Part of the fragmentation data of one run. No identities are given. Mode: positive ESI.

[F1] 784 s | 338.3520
296.339,122
149.137,127
139.117,75
135.121,383
125.101,170
123.120,78
121.106,554
114.095,168
111.122,165
111.085,243
109.105,379
108.095,63
107.089,627
100.080,356
97.105,924
97.069,484
95.090,937
94.077,78
93.074,942
91.058,305
86.101,96
86.063,150
85.104,94
84.087,84
83.089,999
83.053,96
82.075,70
81.073,695
80.060,67
79.059,559
77.042,197
72.085,122
71.089,124
70.075,64
69.073,675
67.058,187

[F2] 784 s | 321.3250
283.059,49
283.041,31
282.059,70
281.058,458
268.030,31
267.020,132
266.028,157
265.029,565
250.988,216
249.998,248
248.995,999
209.017,58
207.037,113
205.026,203
192.999,48
192.980,35
191.011,44
179.003,44
135.119,30
130.079,33
121.104,58
109.103,94
107.088,60
97.105,51
97.071,47
95.089,115
93.080,71
93.067,45
91.060,83
81.077,63
81.066,88
79.058,161
73.051,75
69.073,79
67.057,67

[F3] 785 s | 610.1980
402.991,65
401.995,109
400.995,367
384.963,59
357.078,65
356.080,125
355.079,383
327.975,44
326.975,184
285.018,81
283.056,68
282.060,165
281.059,712
269.990,52
268.991,411
268.007,221
267.007,999
265.027,135
250.976,51
223.088,37
222.092,100
221.091,581
207.039,58
149.051,221
148.071,34
147.070,360
73.050,264

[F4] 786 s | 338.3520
149.136,91
136.126,49
135.121,277
132.079,41
128.111,38
125.100,122
123.128,43
121.106,390
114.096,143
111.123,137
111.086,323
109.105,303
107.090,590
105.075,74
100.081,204
98.108,87
97.105,633
97.068,419
96.095,40
95.089,999
93.074,783
91.058,323
86.099,53
86.064,153
85.104,58
84.088,54
83.089,838
83.053,64
81.073,566
79.058,401
77.042,160
72.085,62
71.090,59
69.073,545
67.058,147
55.059,40

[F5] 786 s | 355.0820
287.029,39
270.979,88
269.994,67
268.988,206
268.005,229
267.007,732
254.951,54
254.939,45
254.929,72
253.954,150
252.978,80
252.954,313
251.996,84
251.976,263
250.976,892
240.940,61
224.940,45
223.947,48
222.945,199
207.051,47
178.969,44
165.983,33
116.055,77
111.060,57
95.031,96
88.027,52
88.016,42
87.049,42
85.048,43
83.086,54
83.039,40
74.052,69
73.103,55
73.050,999
63.005,40
59.028,32

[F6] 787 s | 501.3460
501.347,999
493.210,5
477.678,6
472.338,16
471.336,107
470.357,12
469.305,5
459.351,5
459.337,5
458.353,7
457.358,47
428.357,5
427.339,15
426.336,19
425.430,6
425.329,103
420.207,6
401.000,6
345.275,10
345.260,6
326.975,26
282.055,22
281.061,102
266.978,10
266.035,5
265.028,32
249.993,5
248.997,17
221.089,19
207.037,9
192.990,6
149.053,59
147.070,40
119.079,8

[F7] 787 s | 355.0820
324.998,37
299.069,40
272.934,38
271.965,33
269.990,144
269.009,70
268.991,265
268.024,52
268.007,227
267.006,695
254.948,59
254.933,116
253.947,94
252.964,239
251.974,263
250.977,999
224.930,56
222.943,259
207.003,56
165.988,43
116.058,76
99.065,63
97.052,43
88.078,48
88.025,71
75.049,38
75.030,45
74.055,149
73.099,37
73.050,847

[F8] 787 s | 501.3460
501.345,999
472.340,31
471.336,102
470.326,19
469.328,9
462.182,13
460.949,5
459.358,18
458.358,30
457.355,75
441.106,6
427.343,12
426.321,22
425.328,87
419.308,7
400.998,12
327.974,6
326.971,31
324.999,6
281.061,34
265.027,49
250.000,6
249.001,9
221.091,8
150.053,6
149.051,40
148.068,6
147.117,9
147.069,18
131.035,9

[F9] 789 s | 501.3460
501.346,999
472.336,8
471.334,32
470.323,11
469.320,17
469.292,6
462.176,6
459.378,6
459.346,6
458.356,18
458.315,5
457.358,65
427.335,16
426.336,24
425.329,111
384.972,22
326.974,19
282.060,13
281.059,52
273.033,6
265.030,27
240.234,5
221.092,16
149.049,20
147.067,28
73.050,10

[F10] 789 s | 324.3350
324.335,999
156.144,31
142.127,20
140.113,16
87.103,23
86.100,500
84.085,15

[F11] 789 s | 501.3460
501.347,999
481.935,7
472.338,23
471.333,15
470.321,14
469.327,21
465.158,6
460.975,8
460.360,6
458.358,23
457.357,106
427.337,11
426.326,26
425.331,63
400.994,7
384.964,6
347.186,5
327.992,7
326.974,46
324.978,9
283.058,7
282.070,8
281.057,45
266.013,7
265.031,24
253.038,5
248.990,17
149.051,28
147.070,28
135.047,7
73.052,7

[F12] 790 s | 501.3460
501.347,999
473.328,6
472.342,14
471.334,56
470.323,9
469.326,12
462.174,8
459.355,21
458.353,61
457.357,97
426.332,17
425.327,103
416.228,11
409.100,6
400.998,15
357.259,9
345.267,7
327.975,7
327.003,7
326.977,33
299.068,5
283.143,6
282.063,24
282.040,8
281.060,70
265.025,18
249.996,6
149.049,35
147.071,29
73.051,22

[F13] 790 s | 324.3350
324.334,999
156.144,28
142.128,26
140.111,21
87.103,22
86.100,534

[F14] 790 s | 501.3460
501.346,999
472.332,13
471.344,9
471.325,34
470.311,7
469.315,14
461.830,6
461.289,9
458.361,68
457.354,80
427.336,6
426.326,39
425.328,102
401.000,24
384.966,8
357.261,5
345.989,8
326.981,57
323.193,6
283.048,8
282.059,15
281.060,73
281.041,20
266.023,6
265.029,29
248.997,9
221.090,5
209.022,6
185.019,5
149.055,18
147.070,42
141.983,6
133.112,6
73.050,23

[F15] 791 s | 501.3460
501.347,999
472.338,8
471.347,20
471.330,12
471.310,15
469.320,27
460.344,8
458.357,58
457.356,92
437.281,6
427.334,16
426.335,25
426.313,10
425.325,103
405.110,8
401.002,11
384.957,20
345.249,10
327.974,15
326.979,27
282.059,38
281.060,112
278.179,8
267.009,7
266.030,7
265.027,48
249.992,8
249.003,9
221.094,11
150.050,13
149.054,41
147.073,84
135.130,19
119.090,11
91.059,7
73.048,13

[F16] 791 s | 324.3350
324.335,999
250.982,23
156.144,28
142.127,26
140.111,18
87.104,19
86.100,529
84.084,17

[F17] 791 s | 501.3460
501.347,999
471.331,27
470.335,8
469.321,17
458.371,10
458.351,9
457.356,88
426.338,47
425.328,85
420.173,8
402.116,8
400.990,31
384.954,6
327.981,8
327.962,9
326.973,35
305.993,14
299.070,8
282.065,26
281.059,116
268.998,8
266.022,10
265.031,41
263.098,6
251.003,6
250.980,7
248.996,13
221.088,6
149.048,28
147.072,64
135.040,7
131.094,6
131.040,14
109.112,6
81.076,7
73.050,7

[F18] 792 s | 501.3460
501.347,999
487.175,7
484.354,15
472.340,25
471.346,9
469.326,31
458.360,63
457.356,96
444.332,10
427.344,10
426.328,44
425.323,94
402.972,8
400.996,28
390.073,6
389.253,10
384.963,33
362.028,8
327.969,9
326.975,81
306.096,13
283.054,8
282.063,22
281.060,107
265.031,68
248.996,18
233.194,6
221.096,8
214.123,6
211.030,6
149.049,18
147.071,95
145.109,7
131.090,20
91.055,7
73.052,8

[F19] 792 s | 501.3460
501.346,999
472.345,11
471.342,32
470.311,14
469.312,36
469.263,11
459.358,12
458.380,8
458.353,11
457.356,105
456.014,7
427.337,29
426.331,40
425.327,122
401.005,10
384.961,24
384.944,7
327.971,7
326.974,73
324.987,7
292.986,8
283.058,12
282.057,18
281.059,152
266.029,29
265.028,48
248.997,12
221.089,22
209.106,11
150.057,7
149.049,35
147.070,63
119.090,21
118.071,8
95.092,9
73.052,26

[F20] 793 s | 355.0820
285.018,46
269.990,45
269.006,96
268.989,291
268.007,118
267.007,858
254.944,111
253.950,49
252.962,457
251.975,167
250.975,999
224.934,60
222.942,160
207.004,60
74.053,53
73.051,777

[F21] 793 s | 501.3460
501.346,999
472.322,11
471.366,9
471.355,22
471.327,39
470.314,11
469.335,14
469.289,16
458.358,31
457.356,101
428.352,9
426.330,46
425.715,12
425.328,192
420.160,10
402.005,14
400.999,47
388.245,9
386.929,9
384.978,9
384.951,15
327.984,13
326.973,64
300.063,12
283.052,13
282.061,10
281.060,146
265.022,48
254.164,8
248.997,8
221.096,10
192.988,8
149.048,35
147.070,87
93.073,9
73.049,14

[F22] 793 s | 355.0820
285.024,37
269.991,88
268.994,369
268.012,189
267.007,999
254.936,91
253.958,164
252.978,119
252.958,424
251.974,209
250.975,955
223.943,34
222.942,157
207.008,52
178.971,39
75.047,32
74.052,75
73.050,965

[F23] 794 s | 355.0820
285.021,73
270.984,35
269.993,83
269.016,57
268.991,390
268.006,188
267.007,985
255.943,33
254.950,67
254.930,61
253.954,50
252.957,367
251.975,261
250.976,999
240.956,40
224.931,42
223.945,63
222.942,170
194.959,38
75.047,33
74.051,71
73.051,946

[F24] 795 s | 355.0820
313.337,81
285.021,42
270.970,55
269.988,32
268.994,379
268.009,175
267.008,832
254.932,59
253.958,51
252.981,52
252.957,409
251.976,251
250.976,999
223.938,33
222.943,103
74.050,42
73.051,743

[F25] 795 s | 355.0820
313.339,193
312.339,32
285.024,57
269.989,43
268.989,319
268.008,237
267.008,935
254.939,116
253.957,66
252.958,524
251.974,149
250.977,999
224.940,38
224.921,31
223.944,33
222.946,139
207.005,33
194.968,44
178.972,43
74.054,50
73.050,884

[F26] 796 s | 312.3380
312.336,999
144.144,16
130.127,48
117.117,6
116.112,126
114.097,8
102.095,62
100.080,33
95.090,5
85.107,8
72.048,59
71.089,7

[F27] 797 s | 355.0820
313.340,370
285.020,70
270.985,71
269.987,52
268.991,257
268.008,131
267.007,750
254.945,103
254.929,35
253.956,59
252.979,46
252.957,343
251.975,230
250.975,999
224.927,49
223.945,33
222.945,127
207.000,38
178.971,49
74.052,39
73.051,917

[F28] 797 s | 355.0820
314.337,94
313.338,421
312.339,30
272.960,38
270.990,41
269.985,80
269.009,62
268.988,209
268.008,147
267.007,911
254.942,143
253.955,61
252.977,64
252.955,376
251.977,166
250.977,999
223.944,33
222.942,168
207.006,42
178.969,48
91.056,34
74.051,43
73.050,695

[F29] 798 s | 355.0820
314.343,54
313.338,424
312.341,35
285.015,37
270.981,37
269.991,61
268.987,293
268.123,37
268.007,141
267.008,790
254.936,85
253.966,67
252.983,41
252.974,89
252.955,294
251.976,184
250.976,999
222.944,200
207.039,35
207.001,59
178.975,42
88.025,39
74.051,41
73.051,700

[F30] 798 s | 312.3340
312.335,999
144.145,14
130.127,50
128.111,5
117.116,6
116.111,116
114.095,7
102.096,58
100.080,24
85.105,7
72.049,38

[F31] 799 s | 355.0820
313.341,145
285.019,48
269.988,78
268.997,366
268.010,168
267.006,863
266.967,55
256.927,46
254.940,160
253.952,46
252.959,493
251.975,214
250.977,999
222.946,198
207.000,37
178.970,78
116.057,44
73.051,885

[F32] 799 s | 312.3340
312.335,999
200.204,5
144.145,7
130.128,31
117.115,8
116.112,102
106.093,8
102.095,50
100.080,28
97.101,6
88.080,13
85.104,6
72.048,50
71.091,9

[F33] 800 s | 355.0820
314.344,42
313.338,59
285.017,51
270.972,36
269.991,74
269.002,141
268.978,82
268.008,91
267.007,782
254.934,125
253.952,61
252.959,448
251.976,202
250.976,999
224.928,43
222.944,80
207.000,85
201.972,30
194.964,33
165.974,40
74.051,32
73.051,709

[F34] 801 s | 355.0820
314.335,39
313.342,49
285.018,50
270.974,92
269.912,38
269.030,49
269.003,100
268.989,312
268.008,180
267.008,968
254.953,79
254.931,116
253.956,92
252.982,172
252.957,500
251.978,284
250.977,999
243.960,34
240.949,49
224.937,32
222.945,143
192.990,47
180.968,31
178.970,102
165.984,65
116.057,156
95.091,32
88.026,107
85.051,55
84.085,50
81.072,32
75.050,42
75.029,32
74.051,131
73.102,40
73.050,783

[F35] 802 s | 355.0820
314.330,50
313.336,96
286.729,46
285.009,34
272.981,34
272.160,33
270.970,66
269.986,112
269.020,48
268.993,231
268.010,149
267.047,31
267.008,976
257.918,31
254.958,31
254.934,65
253.961,75
252.971,286
252.952,280
251.980,155
250.976,999
226.894,35
222.943,77
213.125,30
207.007,46
165.984,44
157.873,34
116.058,67
88.076,30
88.028,99
84.084,68
81.073,31
75.049,48
73.051,857

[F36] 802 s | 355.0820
336.177,33
324.998,35
315.953,31
313.339,50
312.341,40
270.960,45
270.005,47
269.137,78
268.991,284
268.008,141
267.008,764
255.103,47
254.949,63
254.936,53
253.962,30
253.946,96
252.979,74
252.972,161
252.955,310
251.976,291
250.976,999
224.938,33
222.946,105
207.999,46
206.998,74
194.971,32
192.989,44
178.974,73
167.983,71
166.989,30
116.056,52
99.065,62
97.057,33
88.024,85
73.051,697

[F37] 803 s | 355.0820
326.984,30
324.995,51
313.341,34
285.008,51
270.995,51
269.992,109
268.995,280
268.005,232
267.007,997
255.958,31
254.954,65
254.932,105
253.975,61
253.953,46
252.961,971
251.980,238
250.976,999
248.990,40
242.950,34
228.006,31
225.136,32
224.925,68
223.941,125
222.944,451
166.994,72
165.983,105
116.058,70
88.027,55
85.050,36
75.049,38
75.032,51
74.058,36
74.050,50
73.051,801

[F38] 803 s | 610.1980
402.992,53
401.996,94
400.995,311
384.962,46
357.078,53
356.080,117
355.079,396
327.977,35
326.975,146
285.019,74
283.056,55
282.061,118
281.059,685
269.989,55
268.991,345
268.008,190
267.007,999
265.028,129
250.977,48
223.087,50
222.092,88
221.092,573
207.039,58
149.051,237
148.071,31
147.071,332
73.051,264

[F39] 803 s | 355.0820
326.988,52
324.996,94
313.340,47
285.023,57
269.996,77
269.001,109
268.983,154
268.017,66
267.007,875
254.953,85
254.941,51
254.929,43
253.954,156
252.975,222
252.951,286
251.977,193
250.977,999
241.955,57
241.078,50
222.943,124
207.943,39
207.000,48
196.977,54
194.967,51
193.006,43
178.971,100
166.990,81
165.985,44
116.054,46
97.105,62
97.053,66
88.033,45
84.086,41
75.027,43
74.050,193
73.051,883

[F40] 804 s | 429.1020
416.162,251
415.155,711
411.411,43
401.144,126
399.105,37
360.101,38
342.027,77
341.025,53
326.994,69
325.995,259
324.995,442
305.991,37
292.091,48
268.956,42
252.956,43
243.076,47
231.259,160
230.254,923
212.244,213
208.042,36
207.038,99
191.008,132
150.055,45
149.137,67
149.070,80
149.050,458
148.075,41
147.071,999
135.121,37
131.043,38
109.104,51
97.068,41
93.073,53
81.074,97
74.048,42
73.050,462
